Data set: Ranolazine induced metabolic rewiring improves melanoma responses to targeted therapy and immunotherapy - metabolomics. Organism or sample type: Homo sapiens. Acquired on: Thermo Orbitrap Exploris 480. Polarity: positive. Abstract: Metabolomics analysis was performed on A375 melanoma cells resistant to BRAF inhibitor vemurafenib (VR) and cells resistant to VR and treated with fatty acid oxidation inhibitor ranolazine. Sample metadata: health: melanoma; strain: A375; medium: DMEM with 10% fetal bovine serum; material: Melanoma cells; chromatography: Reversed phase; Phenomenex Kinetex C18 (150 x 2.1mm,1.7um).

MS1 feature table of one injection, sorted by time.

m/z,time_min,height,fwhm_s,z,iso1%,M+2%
186.149,2.52,8.2e4,3,-,-,-
458.348,2.52,1.6e5,2,1,22,-
564.332,2.52,1.3e5,2,1,40,-
463.303,2.52,8.7e4,2,1,32,-
507.272,2.52,7.4e4,2,-,-,-
542.426,2.52,5.1e4,2,-,-,-
502.317,2.53,1.7e5,1,1,34,-
414.321,2.53,1.2e5,2,1,27,-
419.277,2.53,9.5e4,2,-,-,-
485.290,2.53,7.5e4,1,-,-,-
154.990,2.53,8.4e5,8,-,-,-
370.295,2.53,8.6e4,2,-,-,-
375.251,2.53,6.7e4,2,-,-,-
498.400,2.53,6.3e4,4,-,-,-
363.251,2.53,4.5e4,2,-,-,-
170.118,2.53,4.3e4,4,-,-,-
190.135,2.53,3.9e4,1,-,-,-
111.092,2.54,5.9e5,2,-,-,-
123.079,2.54,3.9e5,2,-,-,-
95.061,2.54,2.5e5,2,-,-,-
101.035,2.54,1.8e5,2,-,-,-
454.374,2.54,8.9e4,4,-,-,-
107.061,2.54,8.4e4,2,-,-,-
188.128,2.54,5.7e4,1,-,-,-
117.066,2.54,4.4e4,2,-,-,-
214.217,2.54,4.1e4,2,-,-,-
204.124,2.54,3.8e4,7,-,-,-
96.068,2.54,1.4e5,2,-,-,-
72.044,2.54,7.2e4,2,-,-,-
112.520,2.54,4.3e4,3,-,-,-
139.123,2.54,3.9e4,2,-,-,-
410.348,2.55,1.4e5,2,1,24,-
415.303,2.55,1.0e5,2,-,-,-
90.008,2.55,1.2e5,2,-,-,-
401.727,2.55,4.8e4,8,-,-,-
183.160,2.55,4.3e4,2,-,-,-
366.321,2.56,1.5e5,2,-,-,-
371.277,2.56,1.3e5,2,-,-,-
443.241,2.56,6.9e4,2,-,-,-
349.295,2.56,6.9e4,2,-,-,-
